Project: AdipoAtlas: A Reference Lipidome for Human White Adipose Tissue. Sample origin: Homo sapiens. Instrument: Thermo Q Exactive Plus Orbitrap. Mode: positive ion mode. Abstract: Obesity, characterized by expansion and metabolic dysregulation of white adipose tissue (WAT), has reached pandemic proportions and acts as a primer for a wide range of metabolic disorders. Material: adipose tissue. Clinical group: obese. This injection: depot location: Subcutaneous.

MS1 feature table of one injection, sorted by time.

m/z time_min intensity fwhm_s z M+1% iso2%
391.777 7.81 1.9e6 2 2 46 -
723.538 7.81 1.8e6 2 - - -
741.529 7.81 1.6e6 2 1 39 -
157.975 7.81 1.5e6 4 - - -
722.547 7.81 1.4e6 2 2 81 -
341.180 7.81 1.4e6 3 1 16 -
379.136 7.81 8.9e5 2 - - -
540.831 7.81 7.1e5 2 - - -
400.764 7.81 6.3e5 2 - - -
385.144 7.81 5.5e5 3 - - -
153.113 7.85 1.4e6 3 - - -
184.073 7.86 2.3e6 2 - - -
741.530 7.86 8.2e5 5 1 43 -
724.543 7.86 6.0e5 4 - - -
158.012 7.87 9.3e5 5 - - -
428.373 7.87 7.5e5 5 1 30 -
371.766 7.87 7.3e5 7 2 23 -
518.317 7.87 7.3e5 6 - - -
370.256 7.87 6.8e5 7 2 59 -
711.540 7.87 6.7e5 5 1 51 15
442.228 7.87 5.4e5 5 1 19 -
151.098 7.88 2.0e6 4 - - -
179.093 7.89 1.1e6 4 - - -
562.343 7.91 3.7e6 5 2 56 -
157.975 7.91 2.9e6 5 - - -
697.525 7.91 2.1e6 5 1 39 8
164.128 7.91 1.8e6 3 1 6 -
673.527 7.91 1.5e6 4 1 35 -
159.970 7.91 1.1e6 5 1 7 -
180.978 7.91 1.0e6 5 - - -
175.985 7.91 6.7e5 7 - - -
211.012 7.91 6.7e5 6 - - -
158.972 7.91 5.2e5 6 - - -
357.248 7.91 5.2e5 4 2 38 -
573.707 7.91 4.9e5 5 1 22 -
186.995 7.92 1.8e6 2 - - -
165.051 7.92 1.5e6 6 1 14 17
199.999 7.92 7.9e5 6 - - -
222.005 7.92 5.7e5 3 - - -
161.082 7.94 2.1e6 2 - - -
179.093 7.94 1.8e6 3 - - -
152.082 7.94 1.1e6 3 - - -
175.098 7.94 1.1e6 3 - - -
202.109 7.94 8.2e5 4 - - -
156.077 7.94 6.4e5 5 - - -
165.077 7.95 2.2e6 3 - - -
177.077 7.95 6.0e5 3 - - -
161.082 7.96 1.5e6 3 - - -
689.558 7.98 1.6e6 4 1 42 10
426.357 7.98 1.1e6 3 1 28 -
358.207 7.98 9.3e5 4 - - -
164.128 7.98 7.7e5 6 - - -
697.525 7.98 7.7e5 4 1 47 -
677.549 7.98 6.4e5 3 - - -
726.559 7.98 5.8e5 4 1 25 -
400.342 8.00 3.3e6 3 1 23 -
157.975 8.00 2.8e6 4 - - -
701.558 8.00 2.3e6 4 1 42 -
151.098 8.00 2.0e6 9 - - -
506.360 8.00 1.9e6 3 1 27 -
165.051 8.00 1.6e6 4 1 14 16
184.073 8.00 1.4e6 4 - - -
725.556 8.00 1.3e6 4 - - -
508.376 8.00 1.3e6 4 1 30 -
424.342 8.00 1.2e6 4 1 25 -
705.580 8.00 1.2e6 4 - - -
159.970 8.00 1.1e6 5 - - -
158.012 8.00 1.0e6 5 - - -
180.978 8.00 9.5e5 5 - - -
815.699 8.00 9.5e5 3 1 54 -
199.999 8.00 8.8e5 4 - - -
343.233 8.00 8.7e5 4 2 53 -
363.746 8.00 8.4e5 4 2 38 -
199.039 8.00 8.0e5 4 - - -
685.467 8.00 7.5e5 3 1 36 -
518.317 8.00 7.3e5 4 2 52 -
787.668 8.00 7.3e5 5 1 43 -
175.985 8.00 7.2e5 5 - - -
211.012 8.00 7.0e5 4 - - -
167.129 8.00 6.6e5 5 - - -
222.005 8.00 6.1e5 7 - - -
719.569 8.00 5.8e5 3 1 39 -
158.972 8.00 5.4e5 5 - - -
731.605 8.00 5.3e5 5 1 56 -
175.098 8.04 8.3e5 3 - - -
186.995 8.05 8.7e5 3 - - -
562.343 8.06 3.2e6 2 - - -
157.975 8.06 2.5e6 3 - - -
153.113 8.06 2.0e6 4 - - -
524.371 8.06 2.0e6 4 1 27 4
544.340 8.06 1.4e6 2 1 29 -
180.978 8.06 9.9e5 3 - - -
606.369 8.06 8.4e5 3 2 46 -
211.012 8.06 7.4e5 3 - - -
398.326 8.06 6.4e5 2 1 25 -
258.110 8.06 6.4e5 3 - - -
158.154 8.06 5.3e5 3 - - -
151.098 8.09 2.4e6 3 - - -
192.124 8.09 9.1e5 4 - - -
177.077 8.09 6.1e5 3 - - -
161.082 8.10 2.2e6 6 - - -
165.077 8.10 1.9e6 7 1 8 -
175.098 8.10 1.3e6 3 - - -
167.093 8.10 9.8e5 10 - - -
202.109 8.10 9.5e5 5 1 11 -
176.093 8.10 8.6e5 6 - - -
188.093 8.10 6.8e5 5 - - -
166.097 8.10 5.1e5 6 - - -
189.113 8.10 4.9e5 8 - - -
156.077 8.13 5.2e5 8 - - -
214.085 8.14 6.2e5 9 - - -
522.355 8.15 3.4e6 4 1 26 3
551.381 8.15 1.3e6 4 1 26 -
502.327 8.15 7.8e5 4 1 22 -
528.393 8.15 7.5e5 4 - - -
184.073 8.15 6.5e5 3 - - -
586.834 8.17 5.5e5 4 2 53 -
179.093 8.17 1.7e6 8 - - -
152.082 8.17 1.2e6 8 - - -
202.109 8.17 8.0e5 2 - - -
223.063 8.17 7.8e5 7 - - -
177.077 8.17 6.3e5 5 1 10 -
200.093 8.17 5.7e5 5 - - -
173.082 8.17 5.5e5 2 - - -
181.108 8.17 4.9e5 9 - - -
166.097 8.17 4.8e5 9 - - -
268.998 8.22 9.3e5 6 - - -
204.124 8.22 5.5e5 6 - - -
520.340 8.23 3.3e6 3 1 27 4
200.997 8.23 2.5e6 6 - - -
151.098 8.23 2.4e6 6 - - -
153.113 8.23 2.0e6 11 - - -
562.343 8.23 1.8e6 3 2 51 -
165.051 8.23 1.8e6 8 - - -
540.330 8.23 1.2e6 3 2 57 -
180.978 8.23 1.1e6 3 - - -
703.575 8.23 9.8e5 3 1 39 -
186.995 8.23 9.2e5 3 - - -
178.109 8.23 9.1e5 15 1 10 -
192.124 8.23 8.9e5 6 - - -
199.999 8.23 8.9e5 6 - - -
199.039 8.23 8.7e5 6 - - -
568.340 8.23 8.2e5 3 1 28 -
222.005 8.23 6.7e5 3 - - -
167.129 8.23 6.3e5 11 - - -
158.092 8.23 5.4e5 11 - - -
169.108 8.23 5.3e5 10 - - -
518.323 8.23 8.1e5 6 - - -
184.073 8.23 6.5e5 3 - - -
151.098 8.26 2.0e6 9 - - -
491.210 8.26 6.0e5 8 1 25 -
211.012 8.27 7.7e5 6 - - -
157.975 8.28 2.8e6 7 1 5 39
158.012 8.28 1.0e6 4 - - -
175.985 8.28 7.6e5 11 - - -
158.972 8.28 5.8e5 11 - - -
486.254 8.29 1.2e6 8 1 21 -
566.322 8.29 7.1e5 3 1 37 -
268.998 8.30 1.3e6 3 - - -
202.975 8.30 5.5e5 3 - - -
165.077 8.30 2.1e6 2 - - -
161.082 8.30 2.0e6 2 - - -
179.093 8.30 1.8e6 2 - - -
152.082 8.30 1.0e6 2 - - -
175.098 8.30 9.6e5 2 - - -
223.063 8.30 7.5e5 3 - - -
200.093 8.30 5.0e5 3 - - -
546.354 8.32 2.7e6 6 1 29 5
494.324 8.32 8.6e5 5 1 31 -
284.177 8.32 6.0e5 4 2 28 -
158.154 8.32 5.4e5 9 - - -
153.113 8.33 1.7e6 5 1 10 -
542.324 8.33 8.4e5 4 1 33 -
482.324 8.33 7.0e5 4 1 28 -
1155.634 8.33 4.9e5 3 1 48 -
606.871 8.34 3.1e6 9 1 11 -
429.171 8.34 3.0e6 2 1 21 -
567.355 8.34 1.8e6 5 1 25 6
423.162 8.34 1.1e6 3 1 16 -
430.264 8.34 9.2e5 5 1 19 -
627.367 8.34 6.5e5 5 1 29 -
1079.772 8.34 5.7e5 3 1 46 -
550.375 8.34 5.5e5 5 - - -
510.355 8.36 5.0e5 4 1 27 -
189.113 8.38 5.9e5 4 - - -
212.074 8.39 3.6e6 134 - - -
161.082 8.39 2.4e6 4 - - -
165.077 8.39 2.2e6 4 1 7 -
179.093 8.39 1.7e6 4 1 9 -
175.098 8.39 1.2e6 5 - - -
223.064 8.39 8.3e5 3 - - -
202.109 8.39 6.9e5 6 - - -
156.077 8.39 6.3e5 4 - - -
166.097 8.39 6.1e5 6 - - -
177.077 8.39 5.9e5 6 - - -
188.093 8.39 5.6e5 8 1 12 -
200.093 8.39 5.2e5 3 - - -
524.371 8.41 2.6e6 3 1 30 -
542.322 8.41 2.5e6 4 1 23 -
528.393 8.41 2.4e6 3 - - -
